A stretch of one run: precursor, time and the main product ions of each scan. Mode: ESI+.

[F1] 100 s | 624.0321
MZ = [477.987, 540.005, 622.029]
h = [4, 12, 100]

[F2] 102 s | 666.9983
MZ = [455.986, 477.986, 540.005, 622.025, 623.029]
h = [4, 6, 10, 100, 13]

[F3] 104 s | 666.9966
MZ = [393.968, 540.003, 622.028, 622.104, 623.027]
h = [4, 12, 100, 6, 25]

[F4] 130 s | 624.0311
MZ = [477.987, 540.004, 558.014, 622.029]
h = [5, 11, 4, 100]

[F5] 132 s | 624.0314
MZ = [477.987, 540.004, 558.015, 622.029]
h = [5, 12, 4, 100]

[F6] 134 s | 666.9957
MZ = [477.985, 540.008, 558.023, 622.027, 623.027]
h = [5, 11, 4, 100, 23]

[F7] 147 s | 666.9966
MZ = [455.976, 540.003, 602.015, 622.027, 623.032]
h = [5, 12, 5, 100, 12]

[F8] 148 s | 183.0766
MZ = [97.967, 100.933, 101.953, 104.980, 111.949, 113.962, 114.968, 116.970, 118.941, 121.031, 124.105, 125.068, 125.888, 128.937, 129.068, 130.963, 133.978, 141.958, 145.020, 152.145, 153.953, 163.026]
h = [100, 12, 11, 9, 10, 29, 9, 9, 9, 9, 10, 13, 11, 11, 10, 11, 12, 17, 12, 9, 13, 11]

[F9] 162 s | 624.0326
MZ = [477.988, 540.005, 622.029]
h = [5, 12, 100]

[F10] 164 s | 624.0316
MZ = [477.988, 540.005, 558.015, 622.029]
h = [4, 11, 4, 100]

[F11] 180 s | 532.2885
MZ = [76.914, 136.064, 141.066, 152.056, 155.084, 155.984, 157.021, 175.120, 181.094, 224.154, 229.126, 268.135, 286.185, 288.144, 322.864, 358.187, 378.148, 423.219, 491.713, 498.259, 522.729, 532.288]
h = [22, 30, 16, 46, 16, 19, 21, 28, 19, 19, 26, 18, 16, 18, 17, 17, 16, 19, 18, 16, 17, 100]

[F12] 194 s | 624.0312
MZ = [477.988, 540.004, 622.029]
h = [4, 13, 100]

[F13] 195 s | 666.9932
MZ = [97.024, 152.052, 171.126, 266.131, 285.944, 305.159, 333.389, 375.655, 383.672, 393.965, 413.960, 416.235, 455.987, 457.985, 526.308, 539.999, 558.014, 606.695, 622.027, 623.033, 624.030]
h = [4, 10, 5, 5, 4, 4, 4, 5, 5, 7, 6, 4, 7, 4, 4, 9, 4, 4, 100, 26, 9]

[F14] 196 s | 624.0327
MZ = [393.970, 477.989, 540.005, 558.014, 622.029]
h = [4, 5, 12, 4, 100]

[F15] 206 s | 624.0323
MZ = [477.988, 540.005, 622.029]
h = [4, 11, 100]

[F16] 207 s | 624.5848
MZ = [475.992, 477.987, 540.005, 558.014, 622.029, 623.031]
h = [4, 6, 12, 4, 100, 18]

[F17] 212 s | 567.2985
MZ = [108.044, 129.101, 156.010, 157.014, 183.149, 199.107, 285.020, 286.024, 287.015, 367.145]
h = [15, 12, 100, 6, 5, 5, 96, 7, 10, 4]

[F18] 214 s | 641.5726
MZ = [129.101, 130.101, 155.080, 171.109, 198.122, 199.106, 216.133, 226.116, 227.103, 256.162, 269.124, 297.190, 298.194, 315.203, 327.177, 358.994, 370.169, 377.145, 498.268, 576.321, 593.329, 611.355]
h = [100, 24, 29, 21, 71, 65, 96, 53, 44, 39, 47, 51, 29, 58, 27, 20, 51, 27, 22, 22, 26, 27]

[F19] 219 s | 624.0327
MZ = [477.988, 540.005, 558.014, 622.029]
h = [6, 11, 4, 100]

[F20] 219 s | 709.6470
MZ = [102.053, 106.050, 129.102, 159.074, 183.146, 185.088, 187.072, 187.141, 195.111, 209.091, 213.087, 215.137, 216.132, 217.080, 226.118, 240.133, 244.129, 258.106, 313.186, 344.125, 355.159, 585.250]
h = [10, 12, 100, 7, 10, 15, 7, 8, 10, 11, 17, 7, 11, 12, 14, 24, 21, 9, 9, 8, 7, 9]

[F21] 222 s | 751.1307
MZ = [101.069, 110.071, 120.080, 129.064, 129.102, 156.076, 216.100, 230.149, 240.097, 259.086, 355.158, 356.138, 368.157, 392.224, 428.250, 452.209, 456.712, 457.214, 496.213, 549.264, 595.282, 607.311]
h = [32, 28, 43, 30, 27, 100, 34, 27, 43, 45, 38, 94, 43, 35, 25, 29, 50, 39, 40, 64, 25, 30]

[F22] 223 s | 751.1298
MZ = [110.070, 120.082, 129.102, 146.091, 156.077, 195.110, 239.115, 240.097, 257.122, 259.081, 309.190, 355.161, 356.139, 420.223, 452.220, 453.214, 456.707, 457.221, 467.169, 496.209, 549.265, 662.358]
h = [45, 46, 70, 46, 62, 43, 55, 65, 78, 41, 39, 42, 100, 52, 69, 59, 80, 53, 46, 49, 53, 43]

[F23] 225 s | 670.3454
MZ = [116.032, 129.100, 153.069, 169.095, 211.143, 217.142, 226.150, 227.106, 242.116, 250.117, 268.128, 323.169, 324.166, 378.194, 414.048, 504.267, 541.256, 602.009, 622.029, 623.029, 624.077, 629.227]
h = [13, 29, 13, 19, 18, 13, 16, 21, 14, 15, 20, 22, 15, 13, 13, 14, 14, 15, 100, 25, 14, 13]

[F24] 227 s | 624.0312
MZ = [477.988, 540.004, 558.014, 622.028]
h = [4, 11, 5, 100]

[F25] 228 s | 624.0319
MZ = [477.987, 540.004, 558.015, 622.029]
h = [5, 12, 5, 100]

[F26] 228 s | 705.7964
MZ = [120.080, 129.101, 130.106, 159.073, 171.111, 185.094, 187.070, 199.106, 207.112, 209.089, 212.139, 213.085, 226.116, 230.148, 235.107, 244.128, 327.199, 350.131, 359.189, 456.247, 530.191, 569.251]
h = [18, 100, 10, 11, 11, 8, 10, 20, 21, 9, 8, 23, 28, 13, 20, 30, 18, 9, 11, 9, 11, 15]

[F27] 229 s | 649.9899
MZ = [115.089, 120.080, 156.075, 180.116, 181.096, 198.121, 209.091, 212.137, 226.118, 258.107, 259.083, 282.144, 306.149, 323.172, 356.137, 452.208, 457.215, 467.163, 539.287, 557.291, 565.303, 613.270]
h = [33, 65, 72, 29, 80, 49, 100, 29, 47, 28, 37, 51, 30, 38, 60, 59, 31, 46, 28, 28, 51, 28]

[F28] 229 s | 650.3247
MZ = [110.070, 120.079, 129.103, 156.075, 171.111, 181.097, 198.122, 199.105, 209.092, 210.090, 212.139, 226.116, 259.085, 306.146, 323.169, 355.162, 356.138, 357.137, 452.211, 453.219, 539.279, 557.293]
h = [44, 87, 64, 100, 31, 70, 34, 26, 83, 25, 24, 51, 43, 29, 67, 30, 80, 28, 82, 23, 36, 41]

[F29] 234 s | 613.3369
MZ = [129.101, 138.127, 158.973, 159.080, 187.106, 194.129, 211.147, 226.115, 230.080, 269.123, 278.148, 280.164, 283.120, 318.145, 341.183, 345.965, 373.843, 476.512, 541.940, 565.288, 591.555, 613.338]
h = [10, 5, 5, 5, 5, 8, 5, 6, 5, 6, 9, 5, 6, 7, 6, 5, 5, 6, 6, 5, 6, 100]

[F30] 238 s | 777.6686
MZ = [120.079, 136.077, 147.109, 155.077, 169.132, 186.171, 197.127, 199.107, 227.100, 228.106, 268.121, 296.195, 318.141, 428.186, 464.267, 493.249, 505.321, 584.921, 620.845, 622.032, 713.855, 725.682]
h = [18, 20, 18, 25, 56, 17, 100, 21, 16, 22, 17, 35, 22, 18, 17, 16, 18, 18, 29, 25, 17, 17]

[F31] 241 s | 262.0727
MZ = [98.057, 100.028, 100.077, 110.060, 112.021, 113.001, 124.081, 131.977, 138.033, 156.051, 158.023, 163.021, 170.081, 171.088, 174.028, 174.058, 182.901, 189.949, 203.055, 216.070, 225.905, 250.888]
h = [12, 11, 10, 17, 15, 9, 13, 10, 9, 11, 17, 9, 100, 13, 9, 13, 12, 10, 14, 12, 9, 11]

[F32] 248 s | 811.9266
MZ = [104.051, 129.101, 155.078, 183.147, 186.079, 187.069, 192.096, 198.121, 199.109, 216.133, 227.106, 230.145, 302.095, 315.205, 326.171, 343.236, 393.209, 492.275, 493.267, 547.304, 622.035, 752.774]
h = [27, 100, 25, 21, 24, 24, 29, 36, 32, 45, 29, 27, 26, 24, 26, 25, 28, 28, 28, 24, 33, 24]

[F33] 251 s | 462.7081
MZ = [103.053, 110.070, 119.048, 120.080, 121.081, 136.075, 137.080, 138.065, 166.086, 181.107, 225.094, 253.092, 254.097, 299.137, 336.129, 354.140, 355.143, 358.160, 364.123, 365.123, 382.137, 383.135]
h = [6, 52, 9, 60, 6, 100, 10, 8, 25, 10, 4, 66, 8, 4, 4, 6, 5, 5, 29, 6, 17, 7]

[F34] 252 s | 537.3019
MZ = [120.078, 129.100, 155.085, 186.087, 187.071, 199.108, 217.132, 226.118, 227.100, 242.183, 245.126, 304.168, 305.162, 311.208, 313.209, 371.249, 373.223, 389.261, 433.226, 467.294, 469.311, 534.944]
h = [36, 100, 59, 23, 23, 26, 20, 40, 49, 18, 37, 49, 22, 27, 19, 19, 21, 24, 27, 42, 20, 19]

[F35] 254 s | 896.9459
MZ = [120.078, 136.075, 195.111, 223.106, 239.153, 257.123, 292.127, 323.170, 340.185, 357.209, 358.217, 379.159, 380.141, 385.216, 420.217, 454.264, 455.268, 551.316, 552.319, 606.322, 636.268, 652.368]
h = [10, 15, 10, 8, 8, 7, 11, 7, 7, 32, 8, 9, 12, 7, 11, 45, 11, 100, 32, 14, 7, 8]

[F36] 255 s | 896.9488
MZ = [126.054, 136.074, 226.119, 239.107, 292.122, 340.191, 357.210, 358.213, 380.145, 420.222, 454.266, 455.267, 479.229, 508.208, 510.203, 551.318, 552.321, 553.329, 588.310, 606.321, 607.324, 652.360]
h = [14, 17, 6, 8, 6, 6, 21, 7, 7, 9, 43, 10, 7, 7, 6, 100, 25, 9, 8, 12, 7, 11]

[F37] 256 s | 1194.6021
MZ = [129.100, 136.074, 156.075, 257.124, 259.084, 355.161, 356.140, 428.247, 452.207, 456.713, 457.217, 485.183, 549.265, 557.295, 910.450, 910.957, 911.459, 911.950, 912.420, 913.421, 914.422, 1194.608]
h = [37, 48, 48, 35, 39, 39, 72, 34, 37, 36, 33, 37, 69, 34, 73, 100, 50, 50, 90, 49, 45, 59]

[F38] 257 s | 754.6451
MZ = [120.080, 129.101, 136.074, 155.081, 169.133, 199.106, 227.101, 230.149, 250.119, 252.131, 268.127, 290.167, 295.171, 312.150, 323.169, 378.199, 393.214, 428.726, 492.280, 493.284, 658.343, 688.399]
h = [23, 100, 31, 32, 35, 21, 32, 40, 19, 19, 31, 18, 19, 22, 30, 34, 47, 18, 47, 24, 42, 28]

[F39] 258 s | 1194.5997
MZ = [126.054, 136.075, 156.074, 240.131, 356.138, 420.222, 456.716, 457.215, 497.730, 509.188, 549.270, 557.296, 606.320, 634.354, 908.491, 910.454, 910.944, 911.460, 911.963, 912.421, 913.425, 1194.594]
h = [21, 35, 28, 21, 59, 48, 39, 22, 22, 31, 38, 25, 23, 24, 24, 40, 28, 49, 23, 100, 21, 42]

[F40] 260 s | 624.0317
MZ = [477.988, 540.005, 558.014, 622.029]
h = [5, 11, 5, 100]

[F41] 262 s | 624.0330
MZ = [477.988, 540.005, 558.016, 622.029]
h = [5, 13, 4, 100]

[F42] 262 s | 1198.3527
MZ = [136.072, 156.074, 195.113, 223.105, 355.158, 356.134, 362.125, 396.217, 420.223, 456.713, 557.289, 606.322, 663.341, 758.351, 862.412, 910.452, 910.973, 912.425, 913.432, 1158.554, 1195.091, 1198.343]
h = [36, 51, 53, 38, 35, 49, 33, 31, 45, 60, 40, 70, 43, 31, 39, 48, 87, 100, 47, 62, 34, 59]

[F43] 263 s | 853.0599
MZ = [104.052, 167.080, 185.092, 235.056, 238.119, 256.128, 258.089, 292.077, 305.098, 306.100, 339.165, 357.176, 402.244, 408.107, 431.141, 465.127, 466.133, 467.126, 485.235, 536.164, 588.308, 768.889]
h = [46, 19, 18, 18, 38, 37, 27, 46, 61, 18, 36, 21, 30, 45, 52, 100, 30, 19, 34, 22, 24, 24]

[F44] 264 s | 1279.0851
MZ = [175.118, 204.083, 257.161, 305.096, 327.165, 339.165, 340.168, 363.123, 364.126, 374.203, 402.245, 408.107, 431.143, 465.128, 466.130, 485.231, 536.167, 588.302, 768.885, 1011.013, 1011.524, 1279.087]
h = [20, 16, 21, 20, 17, 30, 15, 17, 13, 18, 24, 19, 17, 35, 13, 33, 47, 23, 16, 15, 15, 100]

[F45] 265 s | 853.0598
MZ = [104.051, 159.077, 185.090, 207.057, 230.114, 235.054, 238.119, 258.091, 292.076, 305.099, 312.155, 339.168, 402.246, 408.107, 431.142, 465.125, 466.131, 467.220, 485.236, 517.270, 674.351, 768.889]
h = [30, 14, 14, 15, 23, 18, 16, 16, 40, 69, 15, 22, 16, 40, 21, 100, 20, 23, 17, 14, 14, 18]

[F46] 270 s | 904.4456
MZ = [110.070, 126.058, 129.101, 136.074, 173.090, 199.107, 212.139, 216.134, 226.118, 227.102, 243.131, 272.167, 357.211, 405.254, 454.263, 487.225, 551.313, 552.317, 646.350, 652.366, 755.409, 899.322]
h = [19, 19, 65, 15, 23, 17, 16, 25, 38, 32, 17, 14, 21, 16, 73, 15, 100, 35, 17, 26, 15, 15]

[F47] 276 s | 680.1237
MZ = [120.078, 129.101, 136.074, 154.904, 155.080, 169.132, 197.127, 199.107, 226.119, 227.103, 228.108, 242.185, 245.125, 283.134, 284.133, 304.165, 389.250, 437.202, 458.002, 467.287, 548.369, 622.021]
h = [46, 100, 57, 17, 41, 26, 30, 20, 31, 21, 27, 37, 19, 16, 21, 23, 45, 23, 16, 20, 17, 58]

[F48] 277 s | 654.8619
MZ = [110.070, 120.079, 129.102, 136.074, 138.128, 155.080, 169.130, 182.084, 197.126, 199.106, 209.091, 213.090, 226.119, 227.104, 230.164, 239.101, 242.184, 243.128, 304.165, 336.153, 339.198, 389.253]
h = [23, 22, 100, 42, 23, 27, 21, 33, 24, 44, 21, 33, 31, 39, 24, 22, 21, 22, 70, 54, 35, 33]

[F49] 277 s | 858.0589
MZ = [120.077, 129.100, 155.083, 195.110, 198.122, 199.108, 203.111, 216.132, 226.118, 227.102, 231.106, 238.113, 263.982, 264.082, 305.095, 337.197, 359.149, 414.234, 431.132, 483.272, 485.235, 623.615]
h = [29, 100, 25, 22, 26, 28, 21, 25, 30, 39, 30, 36, 23, 30, 24, 19, 25, 19, 25, 20, 44, 20]

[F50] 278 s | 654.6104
MZ = [120.081, 129.101, 136.075, 155.079, 165.053, 169.136, 182.081, 199.107, 226.118, 226.156, 227.102, 242.185, 304.165, 336.153, 337.154, 338.168, 339.204, 355.162, 381.181, 389.249, 452.230, 467.296]
h = [22, 100, 47, 61, 23, 35, 19, 27, 31, 18, 21, 37, 37, 73, 28, 17, 18, 18, 19, 30, 20, 19]

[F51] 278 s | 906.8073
MZ = [129.101, 136.074, 155.079, 183.148, 199.107, 204.094, 226.118, 227.102, 230.113, 230.150, 273.119, 324.168, 343.229, 353.143, 353.173, 359.128, 487.219, 547.280, 551.308, 601.278, 647.341, 868.791]
h = [100, 31, 20, 25, 41, 22, 35, 50, 22, 21, 22, 21, 21, 22, 22, 20, 19, 24, 19, 21, 27, 19]

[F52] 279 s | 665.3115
MZ = [120.078, 129.101, 155.077, 157.135, 169.097, 177.097, 213.088, 217.134, 226.155, 229.118, 287.148, 337.149, 342.223, 395.976, 475.995, 511.601, 514.279, 540.006, 622.025, 623.029, 654.975, 665.313]
h = [18, 16, 9, 7, 10, 12, 9, 7, 8, 9, 8, 7, 7, 8, 11, 7, 11, 8, 100, 23, 8, 13]

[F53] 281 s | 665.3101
MZ = [112.086, 120.079, 129.101, 136.073, 146.062, 172.111, 177.099, 226.116, 226.154, 227.986, 239.122, 316.145, 456.001, 540.010, 545.941, 549.328, 602.022, 622.027, 623.029, 624.032, 647.391, 665.305]
h = [8, 25, 17, 7, 13, 8, 10, 8, 12, 6, 7, 7, 9, 12, 6, 6, 9, 100, 15, 6, 8, 12]

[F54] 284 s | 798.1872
MZ = [120.081, 129.101, 130.101, 136.074, 155.081, 199.107, 212.101, 226.118, 227.102, 228.164, 230.152, 311.214, 324.146, 355.195, 430.193, 431.186, 446.273, 468.303, 497.279, 594.391, 620.848, 731.929]
h = [23, 100, 19, 20, 39, 39, 22, 26, 22, 17, 26, 17, 20, 30, 35, 20, 18, 18, 18, 16, 20, 17]

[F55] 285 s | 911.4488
MZ = [110.069, 120.080, 129.101, 130.104, 155.081, 169.133, 198.124, 199.107, 201.122, 216.128, 226.115, 230.147, 254.150, 256.165, 336.153, 355.164, 383.204, 435.228, 454.257, 517.268, 551.317, 630.324]
h = [17, 31, 100, 21, 22, 24, 20, 64, 21, 27, 19, 19, 18, 18, 22, 19, 19, 20, 33, 22, 56, 19]

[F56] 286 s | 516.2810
MZ = [120.082, 133.087, 136.073, 166.089, 235.124, 259.980, 270.975, 278.988, 291.194, 321.126, 326.227, 342.907, 377.240, 415.080, 420.260, 427.174, 440.251, 456.260, 497.239, 513.270, 514.279, 516.279]
h = [19, 19, 10, 13, 11, 12, 10, 14, 12, 13, 11, 10, 10, 11, 13, 10, 11, 11, 11, 23, 17, 100]

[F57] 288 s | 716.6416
MZ = [91.054, 120.077, 127.085, 129.101, 136.074, 155.081, 197.122, 199.109, 217.130, 226.121, 227.100, 227.125, 230.151, 252.127, 311.207, 318.145, 320.202, 351.199, 437.207, 532.287, 536.322, 664.389]
h = [24, 28, 23, 100, 44, 34, 31, 40, 24, 37, 35, 27, 24, 23, 22, 31, 20, 24, 22, 21, 26, 23]

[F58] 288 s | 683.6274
MZ = [103.056, 129.101, 136.074, 155.079, 169.132, 182.082, 199.110, 226.117, 227.100, 240.151, 242.187, 245.128, 304.169, 351.160, 389.253, 467.294, 516.762, 547.283, 548.345, 565.303, 608.313, 622.024]
h = [16, 100, 59, 24, 22, 28, 36, 28, 18, 17, 20, 31, 28, 16, 18, 41, 16, 30, 26, 32, 16, 39]

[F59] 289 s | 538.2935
MZ = [103.076, 120.077, 133.086, 144.081, 166.087, 167.001, 177.108, 196.084, 199.095, 203.120, 207.122, 221.138, 242.199, 243.111, 303.145, 310.163, 327.284, 351.955, 375.189, 535.277, 535.794, 538.294]
h = [8, 7, 12, 6, 12, 7, 9, 7, 6, 7, 9, 7, 6, 6, 6, 8, 6, 6, 6, 6, 19, 100]

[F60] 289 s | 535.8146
MZ = [110.067, 125.049, 129.101, 133.085, 143.078, 166.089, 169.094, 170.134, 177.112, 188.099, 189.100, 221.136, 233.051, 238.167, 266.939, 274.916, 298.134, 338.195, 356.204, 420.745, 452.717, 535.810]
h = [24, 34, 34, 100, 23, 47, 22, 25, 34, 23, 22, 33, 24, 24, 24, 23, 23, 24, 26, 25, 27, 48]

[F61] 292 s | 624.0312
MZ = [477.988, 540.005, 622.029]
h = [6, 14, 100]

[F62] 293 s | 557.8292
MZ = [102.078, 129.102, 133.084, 134.089, 136.059, 144.076, 146.090, 147.055, 166.088, 175.096, 177.110, 185.968, 188.098, 196.082, 221.137, 224.030, 259.080, 281.010, 306.146, 328.673, 358.737, 393.941]
h = [21, 41, 96, 54, 18, 76, 33, 18, 40, 37, 100, 21, 37, 21, 26, 22, 29, 20, 21, 19, 22, 19]

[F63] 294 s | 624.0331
MZ = [477.988, 540.005, 558.015, 622.029]
h = [5, 13, 4, 100]

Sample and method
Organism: Homo sapiens
Acquired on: maXis
Study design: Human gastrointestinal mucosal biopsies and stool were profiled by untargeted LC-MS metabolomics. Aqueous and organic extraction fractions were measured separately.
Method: aqueous extract, maXis
Material: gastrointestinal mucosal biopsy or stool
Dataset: Human dataset
MassIVE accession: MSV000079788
